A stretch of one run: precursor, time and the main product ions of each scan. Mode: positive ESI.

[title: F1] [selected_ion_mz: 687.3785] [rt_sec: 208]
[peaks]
687.3771, 999

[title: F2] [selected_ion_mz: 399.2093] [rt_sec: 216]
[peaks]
399.2087, 999; 396.2014, 238; 396.7029, 135

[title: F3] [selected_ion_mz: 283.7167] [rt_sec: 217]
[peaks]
114.0903, 999; 209.1639, 210; 96.0798, 136; 113.1060, 76; 227.1752, 76; 115.0935, 62; 226.1904, 48; 228.1587, 48

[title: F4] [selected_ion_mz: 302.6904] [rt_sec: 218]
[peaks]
302.6890, 999; 293.6853, 770; 237.1424, 523; 228.1384, 329; 294.1862, 274; 246.1480, 161; 96.0788, 158; 285.1798, 152; 276.1759, 128; 262.1672, 109;
253.1668, 65; 224.1510, 61; 166.1577, 58; 271.1756, 53; 265.1223, 51; 294.6877, 48; 282.1453, 48; 189.1157, 47; 238.1457, 46; 263.1752, 45;
283.1341, 44; 216.1198, 42; 219.1309, 42; 176.0977, 39; 249.1631, 38; 191.1528, 38; 264.1385, 37; 295.6834, 35; 195.1158, 33

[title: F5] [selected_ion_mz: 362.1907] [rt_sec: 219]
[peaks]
362.1904, 999; 233.0707, 177; 359.6858, 170; 133.0847, 123; 89.0588, 95; 321.6631, 84; 251.0789, 61; 360.1860, 61; 322.1640, 61; 312.6621, 57;
277.0927, 55

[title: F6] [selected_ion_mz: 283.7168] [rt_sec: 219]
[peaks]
114.0903, 999; 209.1641, 162; 96.0800, 128; 113.1061, 70; 115.0931, 60; 227.1756, 54

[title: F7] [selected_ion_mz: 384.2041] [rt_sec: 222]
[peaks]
384.2032, 999; 89.0583, 94; 382.2021, 91; 381.6990, 73; 133.0836, 57; 233.0733, 48; 174.0703, 46; 218.0961, 38; 150.8949, 33; 177.1090, 31

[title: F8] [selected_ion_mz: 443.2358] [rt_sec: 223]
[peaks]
443.2356, 999; 440.2271, 143; 440.7300, 119; 441.2209, 66; 207.0522, 48; 140.0639, 43; 361.1785, 42; 440.1751, 39; 437.2366, 35; 406.2089, 32

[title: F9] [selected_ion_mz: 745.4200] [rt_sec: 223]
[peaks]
745.4232, 999; 743.3954, 25

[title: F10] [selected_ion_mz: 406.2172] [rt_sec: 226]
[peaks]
406.2159, 999; 403.7098, 100; 89.0580, 51; 133.0856, 38; 404.2090, 35; 218.0963, 24; 403.2019, 23; 277.0963, 20; 189.0444, 18; 207.0548, 17;
321.1292, 16; 249.1139, 16

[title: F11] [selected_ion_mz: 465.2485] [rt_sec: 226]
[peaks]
463.3266, 999; 465.2484, 817; 462.2408, 140; 462.7407, 60; 463.2493, 57; 89.0587, 40

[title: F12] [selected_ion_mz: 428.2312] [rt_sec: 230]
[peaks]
428.2290, 999; 133.0845, 57; 360.2322, 42; 166.0890, 42

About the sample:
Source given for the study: Marine Sediment
Mass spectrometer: impact
Study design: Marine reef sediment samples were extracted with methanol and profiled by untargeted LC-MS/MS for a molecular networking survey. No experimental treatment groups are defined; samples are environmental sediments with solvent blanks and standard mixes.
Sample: method: C18 RP-UHPLC, positive mode, Bruker maXis Impact; material: marine reef sediment; extract: 50% methanol
Study: SEED Sediment Samples Dec 2018
